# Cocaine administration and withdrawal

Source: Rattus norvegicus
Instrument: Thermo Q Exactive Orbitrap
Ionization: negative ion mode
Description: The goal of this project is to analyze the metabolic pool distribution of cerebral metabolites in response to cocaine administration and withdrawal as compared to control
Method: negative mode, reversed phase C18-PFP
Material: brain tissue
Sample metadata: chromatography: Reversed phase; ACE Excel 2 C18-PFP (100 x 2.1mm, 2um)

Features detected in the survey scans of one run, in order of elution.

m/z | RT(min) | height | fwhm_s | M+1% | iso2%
233.0 | 0.55 | 6.7e4 | 2 | 11 | 7
269.0 | 0.59 | 4.6e5 | 2 | 4 | 3
259.0 | 0.59 | 1.9e5 | 2 | 9 | 9
117.0 | 0.59 | 1.8e5 | 2 | 4 | -
356.9 | 0.59 | 1.5e5 | 2 | 10 | -
343.0 | 0.59 | 1.0e5 | 2 | 16 | -
431.0 | 0.59 | 8.5e4 | 2 | - | -
454.7 | 0.59 | 8.4e4 | 2 | - | -
464.6 | 0.59 | 7.4e4 | 2 | - | -
440.8 | 0.59 | 6.6e4 | 3 | - | -
129.0 | 0.59 | 4.5e4 | 3 | - | -
96.9 | 0.60 | 7.8e5 | 2 | 1 | 4
171.0 | 0.60 | 6.0e5 | 2 | 4 | -
145.0 | 0.60 | 5.2e5 | 2 | - | -
366.8 | 0.60 | 3.3e5 | 2 | - | -
292.9 | 0.60 | 3.2e5 | 2 | - | -
147.0 | 0.60 | 2.2e5 | 3 | 7 | -
101.0 | 0.60 | 2.1e5 | 2 | - | -
397.9 | 0.60 | 1.7e5 | 2 | 30 | 9
390.8 | 0.60 | 1.2e5 | 2 | - | -
174.1 | 0.60 | 1.1e5 | 2 | - | -
471.9 | 0.60 | 9.1e4 | 2 | 9 | -
495.7 | 0.60 | 8.0e4 | 2 | 20 | -
243.0 | 0.60 | 4.6e4 | 2 | - | -
177.0 | 0.60 | 4.6e4 | 2 | - | -
300.0 | 0.60 | 2.7e5 | 2 | 10 | -
188.1 | 0.60 | 6.3e4 | 2 | - | -
672.6 | 0.60 | 5.8e4 | 2 | 8 | -
238.0 | 0.61 | 1.9e5 | 2 | 5 | 5
519.0 | 0.61 | 9.7e4 | 2 | 19 | -
335.9 | 0.61 | 4.4e4 | 2 | - | -
378.0 | 0.61 | 4.1e4 | 3 | - | -
333.1 | 0.62 | 1.8e6 | 2 | 11 | 3
146.0 | 0.62 | 1.0e6 | 2 | - | -
140.0 | 0.62 | 5.0e5 | 2 | 4 | -
258.1 | 0.62 | 1.8e5 | 2 | - | -
281.1 | 0.62 | 1.1e5 | 2 | - | -
102.0 | 0.62 | 9.9e4 | 2 | - | -
421.0 | 0.62 | 9.2e4 | 2 | 24 | -
280.1 | 0.62 | 8.0e4 | 2 | - | -
157.0 | 0.62 | 7.2e4 | 2 | - | -
744.9 | 0.62 | 6.0e4 | 2 | 34 | -
128.1 | 0.62 | 5.8e4 | 2 | - | -
244.0 | 0.62 | 7.3e5 | 2 | - | -
323.1 | 0.62 | 1.8e5 | 2 | 11 | -
469.8 | 0.62 | 1.7e5 | 2 | 14 | -
464.0 | 0.62 | 1.2e5 | 2 | - | -
329.0 | 0.62 | 1.1e5 | 2 | - | -
426.9 | 0.62 | 1.0e5 | 2 | 14 | -
604.9 | 0.62 | 9.5e4 | 2 | - | -
505.9 | 0.62 | 7.3e4 | 2 | - | -
787.9 | 0.62 | 7.0e4 | 3 | - | -
652.9 | 0.62 | 7.0e4 | 2 | 26 | -
646.9 | 0.62 | 6.8e4 | 2 | - | -
835.9 | 0.62 | 6.4e4 | 2 | - | -
132.1 | 0.62 | 5.5e4 | 2 | - | -
830.0 | 0.62 | 5.3e4 | 1 | 24 | 21
656.8 | 0.62 | 4.6e4 | 3 | - | -
929.0 | 0.62 | 4.0e4 | 1 | - | -
195.0 | 0.63 | 8.9e5 | 2 | 8 | 2
218.0 | 0.63 | 2.8e5 | 2 | 11 | -
165.0 | 0.63 | 2.6e5 | 2 | - | -
220.1 | 0.63 | 9.1e4 | 2 | - | -
358.9 | 0.63 | 8.5e4 | 2 | - | -
548.0 | 0.63 | 6.9e4 | 2 | - | -
364.8 | 0.63 | 5.5e4 | 2 | - | -
154.1 | 0.63 | 5.5e4 | 2 | 11 | -
731.0 | 0.63 | 4.3e4 | 1 | - | -
724.9 | 0.63 | 4.1e4 | 2 | - | -
135.0 | 0.63 | 1.4e5 | 2 | - | -
565.1 | 0.63 | 6.6e4 | 2 | 21 | -
327.9 | 0.64 | 4.6e4 | 2 | - | -
104.0 | 0.65 | 1.6e5 | 2 | - | -
251.0 | 0.65 | 5.0e4 | 3 | - | -
124.0 | 0.65 | 5.1e5 | 4 | - | -
245.0 | 0.65 | 2.0e5 | 2 | 20 | 8
266.9 | 0.65 | 9.1e4 | 2 | - | -
236.1 | 0.65 | 8.2e4 | 2 | 22 | -
183.0 | 0.65 | 8.2e4 | 2 | - | -
131.1 | 0.65 | 5.8e4 | 4 | - | -
382.2 | 0.65 | 5.3e4 | 3 | - | -
292.0 | 0.65 | 5.0e4 | 2 | - | -
606.0 | 0.65 | 4.8e4 | 2 | - | -
361.0 | 0.65 | 4.6e4 | 3 | - | -
145.0 | 0.66 | 9.6e5 | 3 | - | -
214.0 | 0.66 | 7.9e5 | 3 | 8 | 3
88.0 | 0.66 | 1.0e5 | 3 | - | -
388.9 | 0.66 | 6.6e4 | 3 | 28 | -
303.9 | 0.66 | 5.6e4 | 3 | - | -
488.7 | 0.66 | 5.3e4 | 3 | 36 | -
451.0 | 0.66 | 4.7e4 | 2 | - | -
252.0 | 0.66 | 4.5e4 | 3 | - | -
229.1 | 0.66 | 4.4e4 | 3 | - | -
404.9 | 0.66 | 4.3e4 | 3 | - | -
874.0 | 0.66 | 4.0e4 | 4 | 58 | -
118.0 | 0.67 | 4.6e5 | 2 | - | -
400.9 | 0.67 | 7.4e4 | 2 | 41 | -
331.1 | 0.67 | 6.7e4 | 3 | - | -
283.0 | 0.67 | 4.4e4 | 3 | - | -
332.1 | 0.68 | 2.2e5 | 3 | - | -
